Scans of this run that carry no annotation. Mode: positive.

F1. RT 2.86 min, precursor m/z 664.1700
strong (>30%): 437.151 438.154 566.193 567.196 664.170
medium (5-30%): 177.036 256.139 259.115 293.101 306.075 335.086 357.085 359.101 383.095 391.100 439.151 454.139 491.161 492.160 535.124 548.179 568.193

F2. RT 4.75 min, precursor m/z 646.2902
strong (>30%): 554.244 555.245
medium (5-30%): 104.115 129.106 132.107 133.082 184.076 185.075 216.978 230.098 273.070 277.175 331.824 415.225 462.261 495.310 533.559 554.135 557.270 572.272 629.757 630.870

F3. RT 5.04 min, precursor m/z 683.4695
strong (>30%): 353.230 354.233
medium (5-30%): 191.124 213.084 219.103 264.982 277.218 285.144 297.123 322.866 328.995 353.272 356.998 387.205 467.870 479.007 497.108 502.289 608.293 622.321 633.268 646.180

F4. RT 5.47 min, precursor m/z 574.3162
strong (>30%): 184.075
medium (5-30%): 104.113 107.973 125.004 125.106 145.062 180.910 185.080 186.080 279.084 285.030 290.184 290.886 324.078 334.106 343.093 402.054 474.783 499.139 503.202 517.934 519.197

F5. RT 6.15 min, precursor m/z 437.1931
strong (>30%): 437.192
medium (5-30%): 85.042 91.067 119.095 139.010 141.023 172.996 184.070 195.068 195.146 221.996 223.102 229.050 229.161 247.177 303.122 305.111 307.160 357.246 377.207 379.005 387.285

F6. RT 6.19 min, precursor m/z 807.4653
strong (>30%): 437.191 438.196
medium (5-30%): 132.073 293.203 320.313 339.000 392.261 397.192 408.171 437.070 439.192 479.194 510.816 511.238 623.010
weak (<5%): 242.184 253.097 324.020 366.190 391.252 455.203 533.072

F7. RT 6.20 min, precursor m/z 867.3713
strong (>30%): 453.166
medium (5-30%): 437.186 454.170 455.165 456.172
weak (<5%): 157.010 184.068 209.093 271.204 275.929 326.972 342.085 385.207 392.817 438.195 438.230 445.896 467.190 478.163 521.093 552.219 707.070

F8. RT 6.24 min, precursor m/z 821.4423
strong (>30%): 437.193 438.200
medium (5-30%): 151.118 184.079 245.054 321.161 351.181 393.274 399.050 406.931 407.235 409.144 437.299 439.197 453.160 478.024 487.164 505.269 646.220 664.929 685.034 747.003

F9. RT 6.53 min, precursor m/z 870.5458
strong (>30%): 542.317 543.324
medium (5-30%): 104.111 136.939 146.987 184.077 260.060 287.236 307.094 333.201 339.186 362.277 443.133 483.245 484.245 520.334 537.405 544.324 566.329 578.405 811.257 867.544

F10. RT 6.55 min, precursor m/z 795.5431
strong (>30%): 795.541
medium (5-30%): 104.115 118.002 169.138 184.077 199.182 259.135 284.111 295.197 301.114 365.262 373.096 418.195 437.016 437.199 439.321 467.139 486.229 521.369 544.354 645.411 757.251

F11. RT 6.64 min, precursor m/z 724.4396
strong (>30%): 184.075
medium (5-30%): 117.072 184.106 189.055 227.194 269.224 291.120 356.003 363.256 371.156 385.913 391.246 391.305 403.206 406.238 437.201 440.652 617.159 666.324 688.426 689.433 706.407

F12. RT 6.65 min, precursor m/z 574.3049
strong (>30%): 313.274 314.281
medium (5-30%): 120.848 123.121 133.096 149.141 155.013 156.013 157.019 163.061 164.084 169.200 184.072 239.236 259.090 261.041 263.208 293.158 349.247 368.896 384.286 393.237

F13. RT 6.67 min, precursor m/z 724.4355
strong (>30%): 184.076
medium (5-30%): 176.954 189.096 217.101 332.143 333.144 335.187 338.275 351.199 373.229 383.224 385.226 391.237 392.249 410.210 410.963 411.277 417.256 418.265 543.328 551.051 724.446

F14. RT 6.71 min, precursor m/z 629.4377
strong (>30%): 301.214 319.224 333.203
medium (5-30%): 302.218 317.174 317.211 320.231 321.237 334.207 335.212 353.210
weak (<5%): 99.053 189.170 286.350 303.226 310.237 318.966 331.184 334.261 353.248 354.196 501.269

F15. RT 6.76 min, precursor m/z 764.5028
strong (>30%): 313.275 436.280 454.290
medium (5-30%): 184.077 216.065 280.065 282.282 283.287 314.276 315.272 333.204 334.207 391.237 393.236 398.232 423.267 437.286 452.738 453.156 455.292 476.276 553.190

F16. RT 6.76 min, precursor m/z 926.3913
strong (>30%): 616.174 617.174 922.012
medium (5-30%): 86.110 140.068 300.166 321.242 363.024 394.006 455.292 476.267 550.523 580.802 614.181 616.272 618.178 621.170 664.133 773.440 923.010 924.009 924.041

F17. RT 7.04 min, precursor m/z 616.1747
strong (>30%): 319.221 557.162 616.177
medium (5-30%): 146.986 233.038 293.203 295.357 296.253 306.070 320.222 324.349 351.229 360.253 412.176 435.270 544.148 556.170 557.255 558.167 559.160 587.388 614.186

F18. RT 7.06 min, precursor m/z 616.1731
strong (>30%): 557.164 616.175
medium (5-30%): 95.094 96.024 104.117 120.089 139.082 155.095 204.039 215.015 293.210 319.239 321.224 322.268 333.205 347.132 360.193 373.218 490.670 500.748 557.230 558.170

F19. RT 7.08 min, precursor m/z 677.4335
strong (>30%): 184.077 315.196 333.203 334.209 355.185
medium (5-30%): 102.075 133.066 166.102 185.082 226.087 237.024 261.035 270.056 303.236 323.913 331.194 337.172 341.176 343.221 351.216 365.203 371.213

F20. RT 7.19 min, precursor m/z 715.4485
strong (>30%): 421.230
medium (5-30%): 184.076 203.047 317.211 321.146 339.191 349.205 350.214 351.218 369.195 371.165 422.239 423.236 517.387 573.379
weak (<5%): 133.070 177.109 243.125 310.258 359.190 367.183 515.336

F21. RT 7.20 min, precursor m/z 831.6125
strong (>30%): 537.393 538.394
medium (5-30%): 86.105 121.071 184.077 316.182 317.211 318.205 370.684 395.701 487.224 535.295 535.387 537.293 539.398 638.677
weak (<5%): 73.940 129.077 208.094 367.282 383.313 401.221

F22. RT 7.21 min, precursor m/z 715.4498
strong (>30%): 184.072 367.224 371.156 421.231
medium (5-30%): 317.199 319.126 349.211 350.218 365.140 368.224 369.241 371.214 372.222 373.046 375.260 381.233 389.204 446.319 489.716 490.737 533.347 646.411

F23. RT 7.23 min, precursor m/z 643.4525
strong (>30%): 349.234
medium (5-30%): 317.208 350.239 359.190 394.252
weak (<5%): 165.165 192.065 206.857 228.103 316.196 317.250 318.164 318.214 319.226 322.898 341.313 345.187 352.253 368.244 376.181 465.151 598.366

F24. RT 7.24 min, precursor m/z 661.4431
strong (>30%): 184.076 317.209 318.208 343.221 365.137 365.207 366.212 367.224
medium (5-30%): 95.092 150.891 185.167 330.677 337.110 339.196 340.196 342.209 349.234 363.187 363.729 366.136 368.230 562.378

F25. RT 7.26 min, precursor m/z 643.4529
strong (>30%): 349.235
medium (5-30%): 317.208 318.211 325.210 343.221 344.229 350.238
weak (<5%): 97.109 129.034 164.939 184.078 217.172 269.079 313.269 321.214 322.278 349.286 351.238 359.194 369.198 465.233 479.189

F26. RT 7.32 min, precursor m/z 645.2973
strong (>30%): 184.075 286.995 349.236 465.232
medium (5-30%): 146.988 209.110 259.096 261.112 285.097 286.738 315.135 317.206 319.221 339.248 350.229 361.250 367.233 384.797 466.237 467.190 585.308 645.301

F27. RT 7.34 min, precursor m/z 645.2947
strong (>30%): 184.076 349.234 350.237
medium (5-30%): 86.107 198.087 202.085 218.927 222.880 224.935 286.990 317.205 319.144 337.213 345.253 351.241 373.242 410.161 465.231 465.302 466.238 529.127 645.294

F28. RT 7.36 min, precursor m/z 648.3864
strong (>30%): 184.079 349.234
medium (5-30%): 117.076 134.065 149.024 157.090 172.952 185.089 238.987 253.141 302.088 318.800 335.250 347.251 350.227 366.129 389.236 465.235 466.246 548.299 554.182 597.016

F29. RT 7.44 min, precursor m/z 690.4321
strong (>30%): 184.077
medium (5-30%): 125.004 125.024 133.034 164.117 164.933 184.108 185.078 205.080 209.081 283.114 341.305 363.186 365.270 369.208 373.234 409.312 416.195 430.826 465.383 506.342 585.367

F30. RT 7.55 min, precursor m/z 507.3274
strong (>30%): 507.326
medium (5-30%): 104.083 155.073 193.014 203.092 209.116 239.104 243.122 293.077 295.112 306.151 336.319 350.664 360.326 367.328 374.184 389.201 422.222 429.322 462.318 464.175 477.347

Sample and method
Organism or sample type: Mus musculus
Mass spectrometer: maXis
Preparation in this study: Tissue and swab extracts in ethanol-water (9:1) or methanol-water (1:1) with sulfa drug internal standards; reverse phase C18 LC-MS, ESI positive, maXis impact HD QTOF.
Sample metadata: method: extraction ethanol-water (9:1); C18 positive ESI; genotype: germ free; extract: ethanol-water (9:1); sex: female; health: healthy
Dataset: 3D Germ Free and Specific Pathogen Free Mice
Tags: mouse
Repository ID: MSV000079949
